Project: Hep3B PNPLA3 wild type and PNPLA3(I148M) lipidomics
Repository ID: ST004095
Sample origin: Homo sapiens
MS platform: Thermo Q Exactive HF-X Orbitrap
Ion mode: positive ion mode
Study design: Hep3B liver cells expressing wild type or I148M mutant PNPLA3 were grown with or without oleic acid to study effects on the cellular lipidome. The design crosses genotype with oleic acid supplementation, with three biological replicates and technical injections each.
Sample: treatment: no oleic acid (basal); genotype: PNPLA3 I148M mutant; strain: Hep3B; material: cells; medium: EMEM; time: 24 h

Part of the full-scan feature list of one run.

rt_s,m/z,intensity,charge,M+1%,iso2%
598,794.508,9.8e5,1,71,32
600,880.584,1.3e6,-,-,-
600,720.494,9.7e5,-,-,-
601,719.570,3.7e6,1,54,15
601,722.532,2.6e6,1,49,-
602,573.488,1.7e6,1,52,-
602,737.501,6.2e5,-,-,-
602,764.547,1.7e6,1,52,-
603,878.574,3.2e6,1,62,-
603,861.547,1.4e6,1,56,-
603,722.570,1.3e6,-,-,-
603,832.511,1.2e6,-,-,-
604,601.518,3.1e6,1,51,-
604,1484.067,9.4e5,-,-,-
605,750.507,7.6e6,1,46,-
605,686.557,1.0e6,-,-,-
605,803.037,8.9e5,-,-,-
605,1514.039,8.4e5,-,-,-
605,708.535,7.1e5,-,-,-
606,882.599,2.9e6,1,64,-
606,825.593,1.7e6,-,-,-
606,1511.084,1.6e6,1,69,-
606,820.573,1.5e6,-,-,-
606,1472.067,1.1e6,1,107,69
606,1590.079,9.2e5,1,107,-
606,822.525,9.1e5,-,-,-
606,780.734,8.9e5,-,-,-
606,1486.079,7.9e5,-,-,-
607,836.544,4.4e6,-,-,-
607,818.509,4.3e6,1,51,27
607,715.573,2.3e6,1,51,-
607,870.522,1.4e6,1,52,-
607,791.544,1.3e6,2,107,-
607,781.159,8.1e5,-,-,-
607,1193.312,7.3e5,-,-,-
607,577.510,6.6e5,-,-,-
608,1582.080,1.6e6,1,130,62
608,1192.807,1.1e6,-,-,-
608,1532.066,8.4e5,-,-,-
608,786.560,8.3e5,-,-,-
609,824.592,2.6e6,-,-,-
609,1536.100,1.8e6,1,106,62
609,409.754,1.2e6,-,-,-
609,799.528,1.1e6,2,71,-
610,774.215,3.4e6,-,-,-
610,786.972,3.3e6,-,-,-
610,1041.703,3.0e6,1,66,-
610,780.662,2.4e6,1,43,-
610,775.204,1.7e6,-,-,-
610,787.987,1.7e6,-,-,-
610,1510.082,1.4e6,-,-,-
610,815.543,1.3e6,-,-,-
610,799.913,8.1e5,-,-,-
610,302.791,7.9e5,-,-,-
610,1586.115,4.4e6,1,83,51
610,1498.085,3.0e6,1,81,46
610,520.508,2.5e6,1,40,-
610,1046.657,2.4e6,1,44,-
610,837.544,2.2e6,1,45,-
610,1006.670,2.1e6,1,54,-
610,780.687,1.3e6,-,-,-
610,813.309,9.8e5,-,-,-
611,864.508,7.7e5,-,-,-
612,852.558,1.9e6,1,44,-
612,214.469,1.6e6,-,-,-
612,1556.073,6.8e5,-,-,-
612,723.514,6.7e5,-,-,-
613,524.504,1.1e6,-,-,-
613,1524.101,1.0e6,1,77,-
613,1612.130,9.3e5,-,-,-
614,829.554,5.3e6,-,-,-
614,810.578,1.9e6,-,-,-
614,844.526,1.8e6,1,42,-
614,613.519,9.2e5,-,-,-
614,850.603,7.8e5,-,-,-
615,1518.052,5.1e6,1,85,58
615,786.529,3.6e6,1,52,-
615,1468.039,1.1e6,1,124,-
615,201.643,6.6e5,-,-,-
616,1456.037,1.8e6,1,67,38
616,890.576,9.6e5,-,-,-
616,782.477,8.5e5,-,-,-
616,201.639,6.7e5,-,-,-
616,732.671,5.9e5,-,-,-
617,1476.004,4.8e6,1,102,52
617,760.485,4.2e6,-,-,-
617,570.547,3.6e6,1,51,-
617,847.601,2.6e6,1,47,-
617,314.277,2.0e6,-,-,-
617,665.531,1.2e6,-,-,-
618,1502.021,6.4e6,1,95,47
618,1544.069,4.4e6,1,88,-
618,1494.054,2.1e6,1,76,42
618,702.535,1.1e6,-,-,-
618,771.563,1.1e6,-,-,-
618,341.305,9.7e5,-,-,-
618,689.495,7.3e5,-,-,-
618,841.580,6.1e5,-,-,-
618,676.490,3.0e6,1,35,-
618,1514.049,1.3e6,-,-,-
618,385.273,1.2e6,-,-,-
618,742.521,1.2e6,-,-,-
618,367.321,7.3e5,-,-,-
618,1542.057,6.6e5,-,-,-
619,766.560,5.8e6,-,-,-
619,664.526,2.5e6,-,-,-
619,1570.084,2.3e6,1,79,60
619,748.548,1.0e6,-,-,-
619,756.474,1.0e6,-,-,-
619,571.461,7.6e5,-,-,-
620,866.589,1.3e6,-,-,-
620,727.670,8.6e5,-,-,-
620,771.517,7.2e5,1,77,-
621,749.532,4.1e6,1,55,-
621,1521.073,2.4e6,1,55,-
621,1550.026,8.5e5,1,93,-
621,1515.053,6.3e5,-,-,-
622,1528.037,7.3e6,1,95,48
622,786.500,5.3e6,1,46,22
622,861.548,3.9e6,1,57,19
622,767.564,3.2e6,-,-,-
622,1546.079,2.6e6,1,61,28
622,1482.052,2.2e6,1,102,42
622,1532.071,8.4e5,-,-,-
622,758.380,7.8e5,-,-,-
622,883.532,6.6e5,-,-,-
623,688.491,2.0e6,-,-,-
623,1539.061,1.9e6,1,87,66
623,1508.068,1.3e6,1,85,-
623,1513.047,1.2e6,-,-,-
623,1625.064,1.1e6,1,115,-
623,770.738,9.3e5,-,-,-
623,802.474,8.2e5,-,-,-
623,703.546,7.1e5,-,-,-
623,756.616,6.5e5,-,-,-
623,574.446,6.4e5,-,-,-
625,1649.063,1.1e6,1,80,-
625,826.600,7.2e5,-,-,-
626,822.527,3.9e6,1,58,20
626,589.519,1.3e6,1,41,-
626,866.576,1.3e6,1,62,-
627,702.651,6.9e6,-,-,-
627,885.548,4.7e6,1,59,-
627,492.477,3.3e6,1,35,-
627,510.488,2.8e6,1,37,-
627,532.470,1.7e6,1,36,-
627,907.530,1.2e6,1,49,-
627,738.546,9.6e5,-,-,-
627,840.554,8.2e5,-,-,-
627,688.521,7.7e5,-,-,-
627,848.544,7.3e5,-,-,-
627,729.661,4.1e6,1,45,-
627,928.591,2.7e6,1,52,18
627,707.605,2.7e6,1,44,-
627,734.533,2.3e6,1,49,16
627,691.574,1.3e6,1,48,-
627,849.548,8.6e5,-,-,-
627,384.326,8.3e5,-,-,-
627,573.488,8.0e5,-,-,-
627,527.434,6.8e5,-,-,-
627,820.519,6.2e5,-,-,-
628,726.506,5.9e6,1,48,-
628,887.563,4.9e6,1,46,15
628,862.625,2.5e6,1,48,24
628,651.535,1.7e6,1,47,-
628,561.488,8.1e5,-,-,-
628,718.644,6.7e5,-,-,-
628,728.674,6.5e5,-,-,-
628,645.497,6.5e5,-,-,-
628,659.512,6.0e5,-,-,-
629,905.594,7.3e6,1,32,9
629,750.564,5.5e6,1,55,11
629,755.558,3.2e6,-,-,-
629,797.530,3.2e6,1,69,17
629,816.550,1.7e6,1,54,-
629,716.567,1.7e6,1,57,-
629,698.556,1.1e6,1,51,-
629,884.607,1.1e6,-,-,-
629,911.563,8.6e5,-,-,-
629,647.645,7.7e5,-,-,-
629,604.537,6.7e5,-,-,-
629,813.497,6.0e5,-,-,-
630,690.541,1.2e6,1,57,-
630,909.544,1.0e6,-,-,-
630,791.542,1.0e6,-,-,-
631,738.648,6.8e5,-,-,-
631,729.524,6.0e5,-,-,-
632,742.530,2.6e6,-,-,-
633,740.557,1.0e6,-,-,-
633,859.603,9.5e5,-,-,-
633,790.589,7.2e5,-,-,-
634,748.511,4.5e6,-,-,-
634,890.575,6.8e6,1,45,20
634,613.519,5.9e6,1,38,-
634,1478.115,2.0e6,1,95,36
634,1500.098,1.4e6,1,65,-
634,640.538,1.3e6,-,-,-
634,743.534,1.1e6,-,-,-
634,808.509,7.7e5,-,-,-
635,916.590,2.9e6,1,57,-
